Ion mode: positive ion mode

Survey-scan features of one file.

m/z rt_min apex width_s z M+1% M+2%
117.940 0.16 1.9e1 9 - - -
158.007 0.17 2.4e1 5 - - -
143.964 0.17 2.3e1 5 - - -
102.018 0.23 1.3e1 4 - - -
112.958 0.24 1.3e1 4 - - -
158.962 0.25 7.8e1 30 - - -
182.966 0.25 1.5e1 3 - - -
139.969 0.25 1.7e1 4 - - -
130.972 0.27 4.9e1 8 - - -
143.964 0.29 2.4e1 6 - - -
158.006 0.32 2.1e1 4 - - -
118.949 0.33 1.6e1 3 - - -
143.962 0.35 1.8e1 3 - - -
117.939 0.39 2.4e1 13 - - -
158.006 0.39 1.9e1 13 - - -
130.972 0.41 4.3e1 8 - - -
113.968 0.42 4.8e1 4 - - -
128.956 0.43 4.3e1 34 - - -
186.957 0.45 2.4e1 5 - - -
145.933 0.46 2.6e1 10 - - -
143.963 0.48 2.3e1 4 - - -
117.941 0.55 2.5e1 4 - - -
128.952 0.58 4.0e1 8 - - -
145.935 0.59 2.0e1 2 - - -
118.942 0.60 1.4e1 6 - - -
130.971 0.61 4.3e1 6 - - -
139.968 0.62 1.4e1 4 - - -
158.008 0.63 1.7e1 4 - - -
117.939 0.66 2.5e1 4 - - -
143.962 0.66 2.5e1 6 - - -
146.167 0.68 2.9e1 5 - - -
528.858 0.70 6.8e1 4 - - -
868.772 0.70 5.6e1 4 - - -
725.816 0.70 3.0e1 3 - - -
156.017 0.70 2.3e1 4 - - -
149.958 0.70 2.3e1 5 - - -
496.878 0.71 8.2e1 4 - - -
386.906 0.71 7.6e1 3 - - -
498.876 0.71 7.5e1 4 - - -
754.804 0.71 6.5e1 4 - - -
451.877 0.71 6.0e1 4 - - -
110.322 0.71 4.8e1 3 - - -
583.857 0.71 4.8e1 4 - - -
123.047 0.71 4.4e1 5 - - -
841.772 0.71 4.4e1 3 - - -
442.849 0.71 3.9e1 3 - - -
110.686 0.71 3.4e1 3 - - -
899.732 0.71 3.0e1 2 - - -
153.037 0.71 2.7e1 3 - - -
110.771 0.71 2.1e1 2 - - -
654.802 0.71 1.7e1 3 - - -
799.761 0.71 1.6e1 3 - - -
741.786 0.71 1.6e1 3 - - -
613.837 0.72 8.3e1 3 - - -
673.781 0.72 8.1e1 3 1 61 -
255.935 0.72 7.5e1 4 - - -
112.973 0.72 6.6e1 3 - - -
614.836 0.72 5.8e1 4 - - -
726.810 0.72 5.3e1 3 - - -
300.896 0.72 5.1e1 4 - - -
441.848 0.72 4.6e1 3 - - -
298.926 0.72 4.5e1 3 - - -
453.874 0.72 4.0e1 4 - - -
727.800 0.72 3.9e1 3 - - -
105.009 0.72 3.8e1 4 - - -
483.822 0.72 3.8e1 3 - - -
152.036 0.72 3.4e1 3 - - -
110.268 0.72 2.3e1 2 - - -
355.918 0.72 1.5e1 3 - - -
470.885 0.73 3.1e1 3 - - -
186.958 0.73 2.9e1 4 - - -
299.889 0.74 7.4e1 2 - - -
100.029 0.74 4.9e1 4 - - -
130.020 0.74 4.0e1 4 - - -
354.921 0.74 3.4e1 3 - - -
567.815 0.74 2.4e1 3 - - -
343.074 0.84 4.0e1 2 - - -
120.071 0.85 6.0e1 7 - - -
133.064 0.85 3.2e1 3 - - -
258.101 0.85 7.9e1 3 - - -
131.057 0.86 6.3e1 4 - - -
472.829 0.86 4.7e1 5 - - -
294.114 0.86 2.8e1 2 - - -
149.061 0.87 5.3e1 4 - - -
169.056 0.87 2.2e1 2 - - -
134.052 0.88 4.6e1 3 - - -
304.145 0.89 3.5e1 4 - - -
441.076 0.92 7.5e1 3 - - -
306.126 0.92 4.0e1 2 - - -
112.055 0.93 7.3e1 3 - - -
618.191 0.93 6.6e1 3 - - -
1189.323 0.93 6.0e1 3 1 47 -
448.136 0.93 5.5e1 3 - - -
162.088 0.93 4.5e1 2 - - -
651.205 0.93 3.5e1 4 - - -
446.155 0.93 3.3e1 4 - - -
115.042 0.93 3.1e1 3 - - -
514.095 0.94 8.3e1 3 - - -
696.167 0.94 8.1e1 3 - - -
265.007 0.94 4.1e1 5 - - -
330.044 0.94 3.4e1 3 - - -
106.052 0.94 2.3e1 9 - - -
613.114 0.95 7.5e1 4 - - -
381.631 0.95 5.5e1 3 - - -
576.062 0.95 4.8e1 4 - - -
381.528 0.95 4.7e1 4 - - -
396.015 0.95 4.2e1 3 - - -
673.113 0.95 3.9e1 3 - - -
354.087 0.95 3.6e1 4 - - -
175.114 0.95 3.5e1 8 - - -
525.629 0.95 3.1e1 3 - - -
645.129 0.95 3.0e1 3 - - -
397.019 0.95 2.0e1 3 - - -
1201.141 0.96 7.9e1 9 - - -
805.111 0.96 6.6e1 8 - - -
837.074 0.96 4.5e1 3 - - -
777.073 0.96 3.6e1 4 - - -
775.081 0.96 3.5e1 3 - - -
256.118 0.96 2.0e1 3 - - -
1201.121 0.96 6.6e1 6 - - -
134.048 0.96 6.6e1 13 - - -
247.039 0.96 6.4e1 8 - - -
861.057 0.96 3.9e1 7 - - -
569.085 0.97 4.7e1 2 - - -
1239.081 0.97 4.4e1 6 - - -
927.133 0.97 2.0e1 3 - - -
607.042 0.98 5.0e1 3 - - -
143.037 0.98 2.7e1 3 - - -
416.853 0.98 2.4e1 4 - - -
805.120 0.99 4.4e1 7 - - -
499.079 0.99 3.1e1 8 - - -
1202.151 0.99 2.3e1 4 - - -
454.986 1.01 5.3e1 4 - - -
896.996 1.01 3.2e1 4 - - -
518.979 1.01 3.2e1 3 - - -
708.153 1.01 1.5e1 5 - - -
806.115 1.02 2.3e1 5 - - -
492.996 1.02 1.5e1 4 - - -
112.897 1.02 1.4e1 3 - - -
489.168 1.03 6.9e1 6 - - -
494.987 1.04 4.2e1 4 - - -
141.965 1.04 1.4e1 4 - - -
489.159 1.05 6.9e1 6 - - -
127.043 1.05 4.1e1 9 - - -
105.113 1.05 2.4e1 7 - - -
448.137 1.05 2.4e1 4 - - -
491.160 1.06 1.8e1 5 - - -
370.056 1.06 1.3e1 4 - - -
396.014 1.07 4.6e1 5 - - -
261.030 1.07 4.3e1 7 - - -
837.053 1.07 3.1e1 4 - - -
874.025 1.07 1.9e1 3 - - -
354.084 1.07 1.8e1 4 - - -
385.057 1.07 1.7e1 5 - - -
242.985 1.07 6.1e1 7 - - -
335.057 1.07 2.8e1 5 - - -
104.075 1.07 1.9e1 5 - - -
381.866 1.07 1.8e1 4 - - -
305.982 1.08 1.8e1 3 - - -
265.007 1.12 2.6e1 8 - - -
531.033 1.14 1.7e1 5 - - -
305.123 1.15 2.4e1 5 - - -
277.952 1.16 2.8e1 4 - - -
141.962 1.16 2.1e1 9 - - -
738.097 1.16 1.9e1 4 1 68 -
205.945 1.16 1.4e1 4 - - -
157.015 1.17 3.1e1 7 - - -
490.155 1.17 2.8e1 9 - - -
230.986 1.17 2.6e1 6 - - -
384.064 1.17 2.3e1 3 - - -
127.042 1.19 3.6e1 8 - - -
185.011 1.19 1.8e1 5 - - -
489.158 1.20 2.6e1 4 - - -
145.049 1.21 1.8e1 7 - - -
558.053 1.23 2.9e1 5 - - -
325.032 1.23 2.3e1 3 - - -
545.080 1.23 2.1e1 5 - - -
494.991 1.23 2.1e1 3 - - -
265.014 1.23 1.7e1 5 - - -
123.059 1.24 1.6e1 6 - - -
476.132 1.24 1.6e1 4 - - -
247.037 1.25 3.1e1 3 - - -
230.979 1.25 2.1e1 3 - - -
396.014 1.27 5.9e1 7 1 33 -
158.961 1.27 1.7e1 5 - - -
219.094 1.27 1.6e1 6 - - -
494.982 1.28 2.1e1 6 - - -
128.952 1.28 1.9e1 4 - - -
102.056 1.28 1.6e1 7 - - -
514.087 1.30 6.2e1 5 - - -
543.088 1.30 4.7e1 5 - - -
115.045 1.30 1.8e1 7 - - -
460.171 1.31 7.3e1 6 - - -
113.967 1.31 1.7e1 6 - - -
460.178 1.32 8.3e1 6 - - -
136.065 1.32 3.5e1 6 - - -
146.095 1.33 7.0e1 4 - - -
136.062 1.33 4.5e1 4 - - -
386.002 1.33 1.6e1 2 - - -
217.124 1.34 4.7e1 3 - - -
157.014 1.34 3.3e1 6 - - -
124.043 1.34 6.2e1 3 - - -
167.000 1.34 3.1e1 5 - - -
162.090 1.34 1.5e1 4 - - -
143.036 1.37 1.7e1 6 - - -
113.969 1.37 1.6e1 8 - - -
129.023 1.38 3.2e1 6 - - -
141.958 1.40 2.6e1 3 - - -
102.061 1.41 1.8e1 7 - - -
104.056 1.42 5.1e1 6 - - -
143.039 1.42 2.2e1 3 - - -
118.093 1.42 2.1e1 3 - - -
431.940 1.42 2.1e1 5 - - -
269.961 1.43 2.5e1 3 - - -
431.933 1.45 2.8e1 4 - - -
244.985 1.45 1.8e1 3 - - -
492.145 1.45 1.7e1 6 - - -
432.957 1.45 2.4e1 3 - - -
118.088 1.48 1.6e1 5 - - -
141.962 1.49 2.9e1 7 - - -
125.027 1.50 7.8e1 6 - - -
461.947 1.50 6.5e1 4 - - -
141.020 1.51 8.0e1 6 - - -
222.057 1.51 6.2e1 5 - - -
227.011 1.51 7.6e1 5 - - -
143.034 1.51 7.0e1 4 - - -
420.996 1.51 4.5e1 4 - - -
228.042 1.51 4.3e1 5 - - -
123.011 1.51 3.2e1 6 - - -
451.965 1.51 2.5e1 4 - - -
111.010 1.52 4.7e1 6 - - -
148.062 1.52 3.9e1 11 - - -
287.968 1.52 1.9e1 3 - - -
189.122 1.53 4.7e1 4 - - -
157.013 1.53 3.7e1 8 - - -
187.108 1.53 3.5e1 9 - - -
442.969 1.53 1.6e1 3 - - -
591.041 1.53 1.4e1 4 - - -
440.959 1.54 3.5e1 3 - - -
321.980 1.54 1.8e1 4 - - -
230.988 1.55 3.8e1 4 - - -
248.021 1.55 2.7e1 4 - - -
147.024 1.55 1.8e1 5 - - -
277.028 1.56 3.4e1 4 - - -
229.152 1.58 5.9e1 4 - - -
130.972 1.58 1.9e1 4 - - -
337.077 1.59 8.0e1 3 - - -
175.110 1.60 2.4e1 4 - - -
365.082 1.60 1.6e1 3 - - -
275.984 1.62 1.6e1 5 - - -
143.960 1.62 2.0e1 4 - - -
147.082 1.64 1.8e1 5 - - -
228.963 1.66 2.9e1 4 - - -
128.958 1.67 2.4e1 4 - - -
211.963 1.67 1.8e1 6 - - -
130.970 1.69 2.4e1 7 - - -
275.980 1.70 2.1e1 4 - - -
127.039 1.73 2.2e1 9 - - -
128.954 1.73 2.8e1 13 - - -
141.961 1.76 5.3e1 19 - - -
158.962 1.76 4.4e1 14 - - -
128.957 1.76 2.9e1 4 - - -
170.081 1.76 1.9e1 3 - - -
143.961 1.77 1.6e1 4 - - -
143.038 1.77 1.4e1 10 - - -
185.003 1.78 4.6e1 4 - - -
127.043 1.78 2.5e1 19 - - -
130.967 1.78 2.4e1 6 - - -
190.071 1.79 2.5e1 2 - - -
187.109 1.79 1.7e1 2 - - -
514.094 1.80 7.7e1 3 - - -
385.073 1.80 3.9e1 3 - - -
148.063 1.80 2.2e1 10 - - -
292.010 1.80 2.0e1 6 - - -
278.565 1.80 2.0e1 4 - - -
323.070 1.81 6.2e1 3 - - -
696.020 1.81 3.9e1 4 - - -
381.059 1.81 1.8e1 4 - - -
673.119 1.83 1.8e1 3 - - -
420.149 1.84 2.9e1 4 - - -
542.025 1.84 5.1e1 3 - - -
420.162 1.84 3.5e1 3 - - -
416.988 1.85 3.3e1 5 - - -
130.970 1.85 2.0e1 5 - - -
524.163 1.86 4.5e1 5 - - -
113.971 1.86 3.8e1 3 - - -
205.113 1.86 3.0e1 6 - - -
259.041 1.86 2.2e1 4 - - -
119.051 1.87 6.3e1 4 - - -
205.031 1.87 4.9e1 10 - - -
289.968 1.87 4.9e1 6 - - -
148.051 1.87 2.6e1 4 - - -
614.127 1.88 6.8e1 4 - - -
289.958 1.88 6.4e1 5 - - -
615.104 1.88 4.5e1 6 - - -
355.055 1.88 3.9e1 4 - - -
159.028 1.88 2.6e1 4 - - -
213.977 1.88 2.4e1 3 - - -
407.976 1.89 7.3e1 4 - - -
152.059 1.89 7.2e1 4 - - -
166.059 1.89 7.2e1 4 - - -
275.007 1.89 3.7e1 5 - - -
666.019 1.89 3.1e1 4 - - -
298.555 1.89 2.1e1 2 - - -
290.123 1.89 3.9e1 5 - - -
259.031 1.89 3.0e1 4 - - -
328.135 1.89 2.6e1 2 - - -
247.122 1.90 3.9e1 3 - - -
113.968 1.91 3.7e1 6 - - -
219.041 1.91 1.6e1 3 - - -
474.182 1.94 2.4e1 6 - - -
130.973 1.94 2.3e1 5 - - -
133.111 1.95 6.1e1 4 - - -
260.157 1.96 6.0e1 7 - - -
230.149 1.97 1.3e1 5 - - -
588.071 1.98 7.5e1 3 - - -
121.068 1.98 7.3e1 5 - - -
241.151 1.99 7.7e1 8 - - -
219.132 1.99 4.4e1 4 - - -
229.146 2.00 5.8e1 4 - - -
702.083 2.00 1.5e1 5 - - -
185.001 2.01 1.5e1 5 - - -
385.226 2.01 1.4e1 2 - - -
258.137 2.03 4.8e1 4 - - -
448.177 2.04 1.8e1 4 - - -
385.233 2.05 3.0e1 2 - - -
239.097 2.09 5.3e1 3 - - -
326.170 2.10 2.6e1 3 - - -
261.139 2.11 6.8e1 3 - - -
113.969 2.11 4.5e1 5 - - -
141.965 2.11 4.5e1 7 - - -
141.961 2.14 5.2e1 27 - - -
550.085 2.14 1.7e1 4 - - -
284.151 2.15 1.6e1 4 - - -
130.972 2.16 3.9e1 8 - - -
113.968 2.16 5.0e1 16 - - -
333.162 2.16 2.1e1 5 - - -
478.082 2.17 5.0e1 3 - - -
481.080 2.19 4.1e1 3 - - -
568.097 2.20 5.6e1 4 1 31 20
186.957 2.20 2.2e1 10 - - -
317.175 2.21 1.4e1 7 - - -
304.139 2.22 2.0e1 2 - - -
111.022 2.22 1.4e1 8 - - -
150.057 2.22 5.3e1 3 - - -
189.117 2.22 2.2e1 4 - - -
179.070 2.22 1.8e1 4 - - -
269.106 2.24 4.6e1 2 - - -
130.968 2.25 3.0e1 3 - - -
291.078 2.25 2.7e1 4 - - -
201.116 2.25 1.3e1 3 - - -
151.099 2.26 2.7e1 4 - - -
353.086 2.26 1.6e1 3 - - -
296.112 2.27 2.9e1 4 - - -
239.094 2.28 2.7e1 4 - - -
166.083 2.29 2.1e1 6 - - -
141.054 2.29 1.4e1 7 - - -
538.096 2.30 6.1e1 2 - - -
356.008 2.30 2.3e1 7 - - -
186.954 2.30 1.9e1 3 - - -
388.199 2.33 4.7e1 3 - - -
120.085 2.33 1.5e1 5 - - -
243.036 2.36 1.8e1 7 - - -
203.053 2.37 2.4e1 4 - - -
143.038 2.37 1.4e1 5 - - -
130.969 2.38 3.7e1 9 - - -
294.149 2.38 2.5e1 5 - - -
314.160 2.38 1.9e1 3 - - -
158.963 2.38 6.7e1 12 - - -
171.026 2.39 1.4e1 3 - - -
215.134 2.40 4.0e1 8 - - -
158.961 2.42 6.5e1 9 - - -
263.079 2.42 2.2e1 5 - - -
336.039 2.43 5.0e1 4 - - -
121.088 2.43 3.6e1 4 - - -
169.049 2.44 5.0e1 4 - - -
120.085 2.44 1.5e1 3 - - -
113.969 2.44 4.9e1 14 - - -
187.059 2.44 3.0e1 5 - - -
260.183 2.44 1.4e1 3 - - -
138.059 2.45 3.5e1 4 - - -
432.202 2.47 1.7e1 5 - - -
158.006 2.48 2.4e1 3 - - -
343.183 2.48 1.4e1 4 - - -
171.144 2.48 1.3e1 2 - - -
288.178 2.49 3.2e1 3 - - -
219.962 2.50 6.2e1 3 - - -
247.956 2.50 4.7e1 2 - - -
171.026 2.51 2.2e1 4 - - -
180.086 2.51 1.9e1 3 - - -
335.097 2.54 3.7e1 4 - - -
158.002 2.54 2.2e1 5 - - -
149.061 2.55 8.0e1 3 - - -
103.059 2.55 6.2e1 3 - - -
107.053 2.55 2.5e1 3 - - -
120.408 2.55 1.9e1 2 - - -
338.092 2.55 2.8e1 8 - - -
331.179 2.55 1.6e1 4 - - -
338.084 2.56 2.9e1 6 - - -
395.115 2.57 5.7e1 3 - - -
